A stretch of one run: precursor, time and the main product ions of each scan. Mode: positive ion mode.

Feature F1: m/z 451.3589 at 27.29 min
* (449.2737 999)
* (435.3697 54)
* (433.3699 49)
* (431.3404 34)
* (416.3294 87)
* (415.2436 55)
* (414.2642 36)
* (413.2635 70)
* (405.3397 36)
* (395.1414 36)
* (394.2643 49)
* (392.3189 53)
* (391.4306 33)
* (391.2253 43)
* (375.2416 43)
* (373.1605 35)
* (365.1864 38)
* (363.2358 41)
* (333.2382 41)
* (331.2782 50)
* (327.1866 36)
* (319.2114 34)
* (312.1899 33)
* (292.3180 42)
* (286.1754 50)
* (279.2129 42)
* (268.2048 39)
* (267.1861 37)
* (145.1112 37)
* (123.1060 43)
* (109.1226 60)
* (108.0833 66)
* (107.0796 46)
* (105.0667 31)
* (103.0435 56)
* (91.0473 104)

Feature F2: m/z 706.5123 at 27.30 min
* (704.5241 198)
* (703.5044 101)
* (691.4731 71)
* (690.4720 480)
* (689.4771 999)
* (671.4681 176)
* (661.4603 112)
* (615.4622 79)
* (614.4272 189)
* (613.4250 586)
* (573.3919 84)
* (566.5096 76)
* (564.5225 67)
* (555.3819 356)
* (537.4438 75)
* (487.2939 99)
* (443.2840 96)
* (437.3269 70)
* (423.3100 80)
* (414.2820 77)
* (392.3072 65)
* (347.2393 70)
* (335.2545 202)
* (324.1916 68)
* (321.2389 105)
* (317.2602 81)
* (313.2780 85)
* (303.2279 84)
* (299.2439 137)
* (291.2269 410)
* (279.1640 113)
* (277.2115 129)
* (273.2155 64)
* (121.0623 98)
* (119.0856 118)
* (105.0692 96)

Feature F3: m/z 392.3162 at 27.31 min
* (390.2702 913)
* (389.2655 74)
* (388.2604 25)
* (378.3155 98)
* (377.3205 253)
* (376.2267 52)
* (375.2992 48)
* (374.3046 91)
* (363.2982 28)
* (358.2928 33)
* (351.2497 54)
* (333.2864 29)
* (317.2405 59)
* (316.2881 36)
* (316.1060 39)
* (274.1505 27)
* (263.3117 21)
* (263.1815 134)
* (262.1737 999)
* (261.9896 22)
* (261.2773 40)
* (239.2789 52)
* (196.0211 26)
* (121.0251 50)
* (109.0571 42)
* (107.0827 26)
* (98.9779 47)

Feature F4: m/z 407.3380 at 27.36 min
* (407.3340 961)
* (405.8040 121)
* (405.4141 345)
* (405.2262 495)
* (404.0010 177)
* (392.2684 355)
* (389.4594 187)
* (382.6749 149)
* (379.1838 243)
* (378.0915 177)
* (375.2361 373)
* (369.2459 327)
* (367.2336 187)
* (363.3535 355)
* (352.2693 290)
* (348.2660 299)
* (335.2822 280)
* (329.2452 738)
* (319.2956 252)
* (311.2761 290)
* (301.1991 271)
* (296.2359 205)
* (291.2396 411)
* (273.2131 168)
* (272.0417 196)
* (271.2116 290)
* (270.0188 999)
* (267.1836 411)
* (263.0927 299)
* (241.1938 121)
* (133.0824 681)
* (119.0787 411)
* (113.0521 420)
* (111.1154 383)
* (99.0870 243)
* (95.0790 383)

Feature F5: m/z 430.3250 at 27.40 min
* (430.3209 999)
* (412.3061 40)
* (411.3102 70)
* (335.2509 67)
* (293.2382 26)
* (292.2393 44)
* (291.2281 209)
* (289.2130 21)
* (286.1708 82)
* (285.1679 176)
* (277.2148 36)
* (271.1482 43)
* (121.0606 72)
* (119.0790 26)
* (105.0676 58)
* (103.0547 31)
* (91.0496 34)

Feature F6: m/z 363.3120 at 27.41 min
* (361.2537 999)
* (360.3440 200)
* (360.2153 218)
* (347.6931 73)
* (347.2274 263)
* (326.2692 309)
* (321.2680 309)
* (318.1256 372)
* (316.1941 272)
* (314.0460 145)
* (307.9902 218)
* (301.1593 236)
* (296.2262 445)
* (281.1226 336)
* (277.3475 145)
* (275.1535 154)
* (144.9586 45)
* (133.0925 363)

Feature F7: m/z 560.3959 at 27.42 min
* (558.3964 45)
* (545.3973 62)
* (544.3923 282)
* (543.3877 999)
* (525.3787 64)
* (425.2189 28)
* (417.2485 50)
* (405.2391 22)
* (404.2355 131)
* (403.2313 722)
* (399.2354 128)
* (359.2074 62)
* (350.2729 54)
* (349.2718 184)
* (335.2588 53)
* (332.2670 31)
* (331.2576 28)
* (317.2512 29)
* (316.1830 20)
* (315.1821 53)
* (313.2001 33)
* (306.2487 86)
* (305.2436 271)
* (297.1715 33)
* (292.2411 49)
* (291.2290 210)
* (261.2189 55)
* (135.0799 40)
* (133.0851 77)
* (121.0656 52)
* (119.0722 30)
* (107.0648 31)
* (105.0681 50)
* (103.0552 31)
* (101.0566 32)
* (91.0469 57)

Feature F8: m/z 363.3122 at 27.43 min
* (361.2732 999)
* (346.3051 281)
* (346.1201 200)
* (345.1520 266)
* (344.2524 303)
* (337.8812 429)
* (327.2505 185)
* (325.0278 170)
* (319.2676 281)
* (303.0265 44)
* (295.2203 215)
* (277.2462 192)
* (134.0969 311)
* (133.0814 503)
* (110.0604 326)
* (107.0937 340)
* (90.0474 289)
* (89.0580 244)

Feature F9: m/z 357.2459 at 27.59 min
* (357.2484 957)
* (355.2793 999)
* (352.9939 39)
* (346.0345 22)
* (341.3067 31)
* (341.1954 28)
* (339.2700 54)
* (337.3046 24)
* (325.2100 43)
* (321.2713 28)
* (316.3063 27)
* (315.1630 24)
* (301.2803 31)
* (294.2884 21)
* (283.1914 35)
* (276.2784 27)
* (248.1712 24)
* (109.1011 22)
* (109.0060 39)
* (105.0635 32)
* (92.0498 38)

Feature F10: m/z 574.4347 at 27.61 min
* (559.4077 94)
* (558.4041 401)
* (557.3993 999)
* (539.3939 284)
* (500.3453 110)
* (499.3705 274)
* (482.3469 153)
* (481.3448 456)
* (441.3164 99)
* (423.3106 100)
* (417.2431 131)
* (405.2648 93)
* (404.2251 117)
* (399.2389 231)
* (356.2096 223)
* (355.2122 706)
* (349.2682 105)
* (337.1992 225)
* (336.2561 178)
* (335.2562 766)
* (331.2489 210)
* (317.2514 130)
* (315.3018 99)
* (315.1795 365)
* (306.2454 130)
* (305.2487 256)
* (301.1348 101)
* (298.2469 194)
* (297.2363 564)
* (291.2311 771)
* (287.2484 156)
* (275.1712 135)
* (270.0273 147)
* (269.1721 351)
* (131.0683 91)
* (122.0626 95)

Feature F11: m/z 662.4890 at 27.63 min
* (662.4792 999)
* (647.4561 43)
* (646.4601 128)
* (645.4560 388)
* (627.4441 30)
* (587.4149 18)
* (571.4103 19)
* (570.4060 113)
* (569.4041 230)
* (530.3727 16)
* (529.3723 58)
* (511.3608 33)
* (444.2619 29)
* (443.2620 103)
* (423.3067 16)
* (403.2314 21)
* (358.2401 61)
* (357.2370 294)
* (336.2621 29)
* (335.2572 135)
* (333.2442 24)
* (331.2499 17)
* (330.1768 20)
* (329.1710 127)
* (317.2474 43)
* (299.1833 25)
* (297.1635 19)
* (292.2324 43)
* (291.2292 155)
* (279.1562 24)
* (277.2112 16)
* (273.2222 35)
* (147.0779 17)
* (133.0849 33)
* (131.0690 20)
* (121.0652 62)

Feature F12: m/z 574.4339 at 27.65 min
* (559.4055 134)
* (558.4067 662)
* (557.4019 967)
* (554.4471 103)
* (529.3704 105)
* (500.3518 236)
* (499.3610 259)
* (482.3578 124)
* (481.3491 768)
* (441.3144 138)
* (432.2624 97)
* (399.2444 119)
* (373.2197 166)
* (356.2169 143)
* (355.2113 999)
* (349.2686 175)
* (337.2015 140)
* (336.2650 101)
* (335.2580 789)
* (333.2442 131)
* (332.2690 149)
* (331.2599 277)
* (317.2422 101)
* (316.1841 106)
* (315.1785 286)
* (305.2560 360)
* (297.2299 290)
* (293.1747 177)
* (292.2257 209)
* (291.2376 740)
* (289.2430 228)
* (279.1513 191)
* (269.1740 201)
* (121.0620 193)
* (107.0480 137)
* (105.0645 114)

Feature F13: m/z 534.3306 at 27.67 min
* (534.3239 999)
* (532.7440 14)
* (532.3882 75)
* (531.3815 97)
* (514.3626 15)
* (486.3473 15)
* (457.3546 14)
* (438.3069 34)
* (405.2525 16)
* (399.2669 14)
* (398.2798 163)
* (397.2700 572)
* (396.9128 16)
* (360.2917 15)
* (357.1442 17)
* (311.1916 14)
* (292.2324 42)
* (291.2214 24)
* (286.7206 13)
* (98.0847 14)

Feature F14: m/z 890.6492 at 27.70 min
* (780.4730 173)
* (682.4874 209)
* (645.2202 152)
* (642.4863 188)
* (623.2469 162)
* (622.3592 194)
* (591.7784 194)
* (577.4191 173)
* (535.4796 152)
* (533.3111 282)
* (525.3839 246)
* (521.3251 162)
* (521.0554 173)
* (512.3812 173)
* (510.4043 152)
* (508.7694 162)
* (496.9582 204)
* (465.4253 209)
* (456.2670 220)
* (451.3936 152)
* (439.2402 157)
* (437.2060 162)
* (425.2089 225)
* (423.2991 999)
* (417.2738 214)
* (401.3040 460)
* (395.1950 194)
* (367.2391 152)
* (350.2701 199)
* (341.3393 178)
* (325.1165 230)
* (312.2994 303)
* (307.1912 293)
* (301.1327 178)
* (295.2055 220)
* (101.0542 230)

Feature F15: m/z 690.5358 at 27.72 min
* (688.5070 183)
* (675.4839 129)
* (674.4865 96)
* (673.4854 171)
* (672.4963 69)
* (606.3705 56)
* (602.4553 78)
* (601.4597 125)
* (533.3279 84)
* (529.3839 396)
* (519.1550 56)
* (503.2930 107)
* (476.2726 132)
* (472.2353 54)
* (471.3366 72)
* (471.2480 67)
* (458.3252 129)
* (457.3174 522)
* (437.3245 88)
* (423.3137 125)
* (421.3081 97)
* (401.2309 63)
* (385.2683 321)
* (358.1645 54)
* (357.2332 175)
* (345.2815 72)
* (342.2635 59)
* (329.1643 77)
* (315.2173 58)
* (314.2094 83)
* (313.7459 69)
* (313.2104 999)
* (307.1685 85)
* (291.7243 68)
* (291.0777 58)
* (109.0629 55)

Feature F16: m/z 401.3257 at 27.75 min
* (399.3134 308)
* (383.3641 24)
* (380.2191 28)
* (367.3135 62)
* (366.3044 192)
* (365.3028 438)
* (365.1029 22)
* (358.1344 35)
* (349.3088 21)
* (348.2805 23)
* (347.2877 179)
* (336.2958 21)
* (300.1683 29)
* (296.2249 178)
* (295.2253 904)
* (279.2180 39)
* (278.2212 208)
* (277.2153 999)
* (273.2829 21)
* (272.3301 21)
* (259.2087 71)
* (147.1138 25)
* (135.1112 31)
* (129.0110 55)
* (121.0962 111)
* (113.0899 72)
* (111.0734 43)
* (107.0871 23)
* (105.0684 74)
* (100.0791 25)
* (99.0770 29)
* (96.0858 21)
* (95.0809 157)
* (93.0642 42)
* (92.0630 22)
* (91.0497 68)

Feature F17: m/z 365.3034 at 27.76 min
* (363.4499 330)
* (363.2628 569)
* (363.1677 307)
* (349.2694 261)
* (347.3174 184)
* (346.2351 169)
* (331.1714 100)
* (327.7873 115)
* (324.1751 169)
* (321.2126 307)
* (320.2852 123)
* (318.2098 238)
* (313.2466 207)
* (311.1634 407)
* (310.0714 77)
* (303.2636 61)
* (295.2143 200)
* (295.0649 115)
* (293.0450 123)
* (289.7203 200)
* (283.3140 131)
* (280.1996 269)
* (278.2054 284)
* (277.7008 38)
* (277.2037 999)
* (275.7643 131)
* (271.1899 269)
* (251.1519 246)
* (130.9944 161)
* (130.9129 154)
* (130.0682 407)
* (124.0776 284)
* (113.0896 284)
* (107.0826 638)
* (95.0828 423)
* (91.0367 315)

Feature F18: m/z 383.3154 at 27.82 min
* (381.3381 128)
* (367.3031 66)
* (351.2769 79)
* (350.3367 97)
* (349.3065 251)
* (347.2821 79)
* (341.2890 73)
* (335.2835 200)
* (329.1318 73)
* (324.3189 176)
* (305.2391 81)
* (295.2305 335)
* (292.2337 414)
* (291.2328 999)
* (278.2029 79)
* (277.2090 130)
* (273.0173 436)
* (252.0495 247)
* (251.0483 103)
* (241.1363 77)
* (226.2183 77)
* (147.0955 88)
* (134.1003 93)
* (128.0598 97)
* (127.1444 75)
* (122.0621 90)
* (121.0669 479)
* (118.0600 71)
* (113.0882 81)
* (111.0358 68)
* (109.0952 68)
* (107.0832 64)
* (105.0693 198)
* (104.0608 84)
* (103.0496 317)
* (91.0505 141)

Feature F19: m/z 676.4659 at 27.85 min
* (676.4606 999)
* (674.4968 26)
* (673.4708 15)
* (662.4538 12)
* (661.4362 19)
* (659.4442 29)
* (658.3951 12)
* (635.7389 11)
* (601.3933 11)
* (574.3911 13)
* (573.2707 11)
* (537.4946 12)
* (533.2761 27)
* (517.3022 10)
* (449.3431 10)
* (430.2755 20)
* (375.2947 22)
* (374.2991 33)
* (373.2679 10)
* (357.1514 12)
* (351.2743 11)
* (316.3181 10)
* (315.1622 13)
* (312.2621 10)
* (311.2550 38)
* (309.2812 12)
* (307.1685 11)
* (297.2310 19)
* (292.2380 21)
* (291.2354 31)
* (283.3055 9)
* (279.1910 12)
* (122.0627 12)
* (121.0654 21)
* (107.0765 16)
* (87.0394 14)

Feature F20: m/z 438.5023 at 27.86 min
* (438.5004 999)
* (436.8750 5)
* (436.2936 6)
* (436.1675 6)
* (423.3675 11)
* (422.3546 27)
* (421.4931 6)
* (421.3506 107)
* (417.3382 6)
* (414.2101 8)
* (385.2938 7)
* (377.3203 15)
* (366.2538 6)
* (357.1371 17)
* (324.0836 24)
* (315.2866 17)
* (301.1283 6)
* (284.8055 6)
* (277.2117 6)
* (270.3003 12)
* (267.2438 6)
* (239.1517 6)
* (155.0013 8)
* (147.1137 7)
* (133.0841 8)
* (121.1038 8)
* (111.1127 7)
* (105.0842 8)
* (93.0666 6)
* (90.0590 7)

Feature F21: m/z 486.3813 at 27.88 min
* (484.4451 81)
* (471.3255 98)
* (470.3555 245)
* (469.3414 462)
* (467.3562 143)
* (451.3348 201)
* (450.3388 108)
* (441.3149 149)
* (431.3151 103)
* (424.2924 91)
* (399.2756 76)
* (358.1496 81)
* (349.2617 152)
* (345.2807 219)
* (335.2598 203)
* (329.2006 557)
* (315.1757 218)
* (311.1986 164)
* (308.2612 78)
* (306.2479 255)
* (305.2477 999)
* (303.0495 106)
* (301.2375 74)
* (291.2267 331)
* (289.2089 113)
* (285.1707 145)
* (283.0407 89)
* (275.2570 91)
* (270.9906 86)
* (269.0321 88)
* (121.0653 268)
* (119.0721 84)
* (108.0906 81)
* (107.0603 116)
* (105.0672 137)
* (91.0511 192)

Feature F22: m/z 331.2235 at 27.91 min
* (331.2186 999)
* (329.1799 237)
* (324.1392 91)
* (314.2444 81)
* (312.1642 57)
* (311.2928 81)
* (308.9145 49)
* (299.8404 41)
* (299.1985 130)
* (291.9566 69)
* (287.2385 55)
* (276.1823 61)
* (271.2783 118)
* (123.1132 118)
* (107.0110 18)
* (105.0303 77)
* (95.0838 71)
* (93.0639 85)

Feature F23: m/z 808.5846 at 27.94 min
* (808.5742 999)
* (792.5555 142)
* (791.5475 78)
* (748.4620 64)
* (716.4922 106)
* (689.2578 56)
* (675.4686 67)
* (675.1619 57)
* (658.4863 64)
* (657.4413 78)
* (651.4518 54)
* (591.4088 56)
* (582.8939 62)
* (580.3918 204)
* (566.5154 64)
* (548.9916 54)
* (537.5219 61)
* (519.4199 53)
* (503.3497 103)
* (485.3188 64)
* (469.4565 58)
* (458.1220 56)
* (449.3819 61)
* (436.9891 62)
* (423.3128 210)
* (399.2175 56)
* (379.1610 66)
* (375.2921 54)
* (374.3030 83)
* (369.2458 79)
* (357.1514 58)
* (323.2291 60)
* (322.1660 67)
* (291.2354 79)
* (145.0902 73)
* (133.0928 83)

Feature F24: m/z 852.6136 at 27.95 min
* (852.6071 999)
* (841.9713 212)
* (840.6175 223)
* (838.5678 247)
* (837.5730 605)
* (836.5649 740)
* (835.5993 247)
* (631.4299 229)
* (615.3875 200)
* (615.1759 282)
* (568.6140 259)
* (550.4888 200)
* (539.2851 200)
* (535.2891 317)
* (532.8472 200)
* (487.4024 270)
* (456.2377 235)
* (447.1224 223)
* (430.9078 223)
* (425.2032 235)
* (423.4982 259)
* (423.2932 300)
* (402.3087 206)
* (397.2238 217)
* (376.2938 247)
* (373.1237 212)
* (362.3056 253)
* (358.1447 288)
* (343.7400 276)
* (337.3570 217)
* (319.2598 229)
* (317.2559 212)
* (297.1810 253)
* (292.0508 282)
* (291.2234 405)
* (136.0819 306)

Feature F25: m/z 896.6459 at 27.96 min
* (776.6429 165)
* (764.5024 161)
* (747.5375 137)
* (723.5122 149)
* (709.4457 149)
* (687.5243 129)
* (668.0947 121)
* (629.1002 242)
* (601.2775 169)
* (588.2382 133)
* (586.4185 129)
* (581.4745 181)
* (569.4556 137)
* (548.5486 153)
* (546.2603 121)
* (498.4546 153)
* (494.2331 205)
* (476.2553 145)
* (471.3667 141)
* (468.3052 117)
* (456.3423 129)
* (433.3522 117)
* (424.3107 999)
* (423.4614 177)
* (423.3099 781)
* (412.4103 141)
* (392.2198 153)
* (374.3065 117)
* (373.1775 121)
* (358.7629 222)
* (357.1603 226)
* (356.7714 117)
* (348.9911 177)
* (291.2153 121)
* (290.2399 133)
* (105.0656 153)

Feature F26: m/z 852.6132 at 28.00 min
* (852.6060 999)
* (837.3206 384)
* (836.5905 519)
* (835.5969 429)
* (737.3438 254)
* (702.4759 547)
* (644.4515 305)
* (574.3813 237)
* (557.3761 231)
* (542.1676 598)
* (541.3340 231)
* (524.1881 288)
* (519.4069 288)
* (519.3325 226)
* (509.0948 282)
* (479.2978 226)
* (453.3195 474)
* (452.3412 265)
* (446.8854 293)
* (431.0705 260)
* (423.3078 581)
* (418.0126 260)
* (407.2867 406)
* (398.1654 361)
* (395.1971 248)
* (374.3261 243)
* (367.2733 220)
* (360.0518 243)
* (336.2536 248)
* (328.2739 226)
* (291.3045 237)
* (291.2289 435)
* (277.2019 226)
* (260.1420 265)
* (128.0655 254)
* (107.0609 220)

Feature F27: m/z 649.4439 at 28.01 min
* (649.4438 999)
* (647.4365 104)
* (632.4395 29)
* (631.4229 31)
* (581.4174 17)
* (558.3334 16)
* (535.2757 21)
* (516.2837 16)
* (512.2021 20)
* (509.4554 24)
* (497.3423 16)
* (491.2632 34)
* (427.3379 17)
* (414.2978 24)
* (398.1494 19)
* (394.2971 18)
* (375.1565 16)
* (373.1235 25)
* (368.2648 27)
* (366.1644 17)
* (365.1872 26)
* (364.2122 22)
* (357.2943 23)
* (357.1349 31)
* (349.3015 18)
* (321.0409 19)
* (311.2625 32)
* (309.1436 20)
* (308.1442 27)
* (307.1413 50)
* (285.0403 16)
* (279.1641 17)
* (277.2050 16)
* (128.0712 16)
* (101.0648 17)
* (100.0652 16)

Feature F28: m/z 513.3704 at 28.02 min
* (511.5508 689)
* (511.3043 257)
* (510.5565 999)
* (510.4133 247)
* (499.3520 504)
* (497.3943 163)
* (497.2539 207)
* (496.3893 216)
* (495.3899 147)
* (478.3205 288)
* (451.3554 150)
* (445.2331 135)
* (441.4844 147)
* (420.3694 144)
* (401.2507 141)
* (374.2784 138)
* (373.1125 341)
* (361.7587 150)
* (359.1661 194)
* (357.1432 282)
* (355.3146 257)
* (355.2061 432)
* (306.2368 141)
* (303.2797 153)
* (301.2773 216)
* (301.1255 341)
* (300.2503 153)
* (298.2446 138)
* (297.2174 153)
* (291.2368 316)
* (289.0370 153)
* (278.1301 132)
* (277.2211 244)
* (121.0694 495)
* (119.0779 141)
* (101.0562 132)

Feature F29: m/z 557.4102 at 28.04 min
* (555.5945 184)
* (555.4967 215)
* (555.3972 297)
* (554.5867 447)
* (539.4055 230)
* (538.4074 555)
* (528.4443 176)
* (520.2966 240)
* (511.3887 279)
* (467.3378 210)
* (429.3613 199)
* (424.3213 215)
* (423.3016 999)
* (413.3116 148)
* (412.3481 527)
* (411.3674 148)
* (403.2410 197)
* (399.2281 146)
* (372.2380 386)
* (370.3076 197)
* (369.3253 424)
* (367.2939 148)
* (357.1403 381)
* (355.2165 345)
* (352.2919 199)
* (351.2974 184)
* (305.2534 253)
* (301.1341 248)
* (291.2242 381)
* (273.1416 409)
* (272.1568 297)
* (255.1307 171)
* (253.2137 166)
* (154.0870 171)
* (128.0654 197)
* (117.0691 189)

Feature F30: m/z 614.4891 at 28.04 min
* (614.4838 362)
* (601.4309 985)
* (597.4617 162)
* (583.4069 85)
* (543.3952 42)
* (525.3771 898)
* (469.3478 88)
* (467.3238 54)
* (439.3333 89)
* (419.3180 61)
* (416.2516 176)
* (415.2542 716)
* (399.2378 661)
* (381.2323 149)
* (379.2832 119)
* (375.2882 61)
* (359.2099 65)
* (341.1960 52)
* (335.2575 274)
* (333.2452 125)
* (331.2648 110)
* (327.2003 43)
* (323.1822 59)
* (317.2419 181)
* (313.2015 173)
* (293.1645 54)
* (291.2298 999)
* (289.2269 54)
* (287.2361 43)
* (273.2203 94)
* (133.0842 136)
* (131.0748 57)
* (121.0685 128)
* (105.0667 95)
* (103.0588 43)
* (91.0483 78)

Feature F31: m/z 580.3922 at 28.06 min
* (580.3925 999)
* (578.4089 389)
* (577.6510 14)
* (577.4406 34)
* (560.4030 17)
* (494.2757 54)
* (493.2777 102)
* (427.2654 14)
* (398.2932 15)
* (369.2226 23)
* (359.3233 14)
* (357.1560 36)
* (316.1763 23)
* (315.1750 23)
* (311.2532 26)
* (305.7915 15)
* (301.1369 34)
* (294.1282 15)
* (293.2414 16)
* (283.2583 13)
* (126.0621 16)
* (125.0543 14)
* (119.1151 15)
* (95.0850 15)

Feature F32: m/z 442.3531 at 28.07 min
* (440.5027 175)
* (440.2321 153)
* (425.3188 509)
* (406.3447 163)
* (359.1663 165)
* (357.1322 203)
* (350.2848 139)
* (349.2663 158)
* (324.1032 158)
* (306.2424 186)
* (305.2435 418)
* (303.2389 215)
* (301.2583 170)
* (299.1895 203)
* (292.2406 210)
* (291.2288 741)
* (290.2162 143)
* (286.1722 179)
* (285.1680 999)
* (271.1579 136)
* (267.1742 139)
* (261.2210 385)
* (141.0853 134)
* (133.0974 574)
* (123.0892 139)
* (121.0899 296)
* (119.0840 294)
* (109.0995 908)
* (107.0803 679)
* (106.0680 205)
* (105.0700 617)
* (102.0575 127)
* (96.0850 134)
* (95.0775 585)
* (92.0544 232)
* (91.0534 225)

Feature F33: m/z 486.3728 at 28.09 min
* (484.3272 78)
* (471.3443 71)
* (470.3522 108)
* (469.3531 320)
* (443.3276 54)
* (441.3140 279)
* (411.2988 67)
* (346.2743 40)
* (345.2699 105)
* (335.2596 241)
* (330.2027 87)
* (329.1940 408)
* (316.1809 107)
* (315.1773 999)
* (311.1884 222)
* (306.2527 89)
* (305.2456 996)
* (302.2549 42)
* (292.2371 64)
* (291.2278 407)
* (287.2403 96)
* (286.1795 44)
* (285.1819 81)
* (274.2435 53)
* (261.2223 99)
* (133.0817 40)
* (121.0634 140)
* (119.0523 56)
* (118.0760 51)
* (117.0667 62)
* (107.0952 40)
* (107.0437 44)
* (106.0706 52)
* (105.0664 121)
* (103.0520 60)
* (91.0502 65)

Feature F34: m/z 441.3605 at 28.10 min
* (439.5072 493)
* (439.2946 397)
* (426.3307 171)
* (425.3148 708)
* (424.3200 209)
* (423.3070 308)
* (421.3502 236)
* (399.1952 195)
* (398.1619 284)
* (392.0293 168)
* (358.1575 263)
* (357.1437 996)
* (349.2901 476)
* (324.0778 595)
* (305.2423 482)
* (300.1917 171)
* (295.2383 168)
* (291.2256 807)
* (288.1495 161)
* (285.1708 999)
* (271.1650 161)
* (262.2157 195)
* (261.2260 363)
* (255.0539 164)
* (134.1004 181)
* (121.0894 212)
* (119.0836 554)
* (118.0794 164)
* (115.0715 175)
* (110.1064 150)
* (109.1082 410)
* (107.0826 581)
* (105.0706 681)
* (97.0623 219)
* (95.0811 407)
* (91.0505 609)

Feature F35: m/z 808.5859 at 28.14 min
* (808.5745 999)
* (793.5382 29)
* (792.5508 148)
* (791.7573 17)
* (791.5416 70)
* (659.4425 26)
* (658.4502 79)
* (657.4532 153)
* (601.4219 19)
* (580.3331 17)
* (531.3102 25)
* (510.3079 20)
* (467.3518 19)
* (423.3097 37)
* (422.3051 27)
* (383.2355 17)
* (367.2249 17)
* (335.2725 23)
* (331.2553 23)
* (305.2354 19)
* (299.1788 30)
* (293.2405 35)
* (292.2267 38)
* (291.2239 112)
* (284.8413 16)
* (283.1727 16)
* (274.2223 22)
* (273.2944 19)
* (263.2420 16)
* (248.2047 25)
* (173.1035 16)
* (148.1191 18)
* (146.9758 16)
* (121.0723 23)
* (107.0798 17)
* (86.0885 16)

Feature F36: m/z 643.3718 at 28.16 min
* (643.3686 999)
* (641.4111 144)
* (641.1693 41)
* (640.4211 69)
* (629.4308 35)
* (627.4440 41)
* (624.3956 40)
* (606.3757 42)
* (570.4096 33)
* (489.3483 33)
* (483.3840 33)
* (460.2871 46)
* (459.2773 37)
* (444.3253 38)
* (427.3527 265)
* (423.3026 68)
* (414.2773 43)
* (373.1213 83)
* (365.1901 38)
* (357.1374 97)
* (343.2321 37)
* (335.1636 88)
* (317.2039 34)
* (311.2517 40)
* (308.2186 35)
* (291.2226 46)
* (289.2007 41)
* (270.7039 36)
* (261.1488 45)
* (161.1219 32)
* (159.1289 33)
* (154.0764 35)
* (146.0955 35)
* (133.0971 40)
* (107.1109 35)
* (95.0764 33)

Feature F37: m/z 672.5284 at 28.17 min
* (670.4717 999)
* (669.4807 165)
* (659.4561 360)
* (657.4523 189)
* (656.5176 192)
* (655.5041 849)
* (635.4075 183)
* (588.2467 183)
* (578.3921 177)
* (535.3872 153)
* (533.3138 242)
* (525.3691 516)
* (485.3401 221)
* (481.3773 195)
* (463.3561 457)
* (451.3465 239)
* (424.3228 316)
* (423.3264 722)
* (415.4721 168)
* (414.2870 174)
* (399.2482 159)
* (398.1657 309)
* (381.3029 209)
* (379.2937 318)
* (358.1438 345)
* (357.1472 846)
* (343.2312 150)
* (335.2776 183)
* (319.7504 200)
* (313.2108 159)
* (311.2593 200)
* (285.1819 156)
* (283.1198 230)
* (273.2468 301)
* (131.1071 159)
* (130.0836 156)

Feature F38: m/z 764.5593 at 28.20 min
* (762.5275 225)
* (761.8665 96)
* (749.5455 112)
* (748.5316 291)
* (747.5216 999)
* (730.5122 94)
* (672.4800 162)
* (671.4606 131)
* (631.4272 156)
* (614.4363 344)
* (613.4158 850)
* (555.4051 150)
* (520.3500 93)
* (516.2898 152)
* (493.2434 92)
* (487.2854 322)
* (467.3286 109)
* (455.3409 115)
* (450.3517 96)
* (443.2731 123)
* (425.2285 163)
* (424.3087 131)
* (423.3090 104)
* (377.2682 89)
* (358.1395 199)
* (357.1498 186)
* (335.2622 202)
* (331.2647 97)
* (317.2456 178)
* (291.2302 522)
* (261.2238 113)
* (122.0677 96)
* (121.0645 177)
* (119.0822 108)
* (105.0697 108)
* (103.0746 84)

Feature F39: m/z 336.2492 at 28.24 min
* (336.2479 999)
* (334.2983 37)
* (334.1711 13)
* (332.6994 8)
* (320.2746 38)
* (320.1815 23)
* (319.2861 24)
* (319.0767 47)
* (306.9267 13)
* (306.0910 8)
* (301.1302 40)
* (299.2466 40)
* (295.2031 64)
* (294.2059 193)
* (293.0641 15)
* (292.1849 47)
* (291.2386 32)
* (283.1421 34)
* (281.2901 11)
* (275.2383 24)
* (259.1450 48)
* (158.9602 35)
* (151.0906 15)
* (121.0375 36)
* (82.9424 40)
* (69.0940 16)
* (68.9519 8)

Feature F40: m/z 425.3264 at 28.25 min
* (423.3054 999)
* (407.3392 21)
* (371.2566 28)
* (365.2015 40)
* (355.2651 36)
* (335.2233 21)
* (285.1800 21)

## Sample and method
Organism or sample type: Streptomyces
Mass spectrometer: GCT
Sample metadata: setting: marine sponge-associated; material: bacterial culture isolated from marine sponge
Project: Streptomyces from around Sabang island
MassIVE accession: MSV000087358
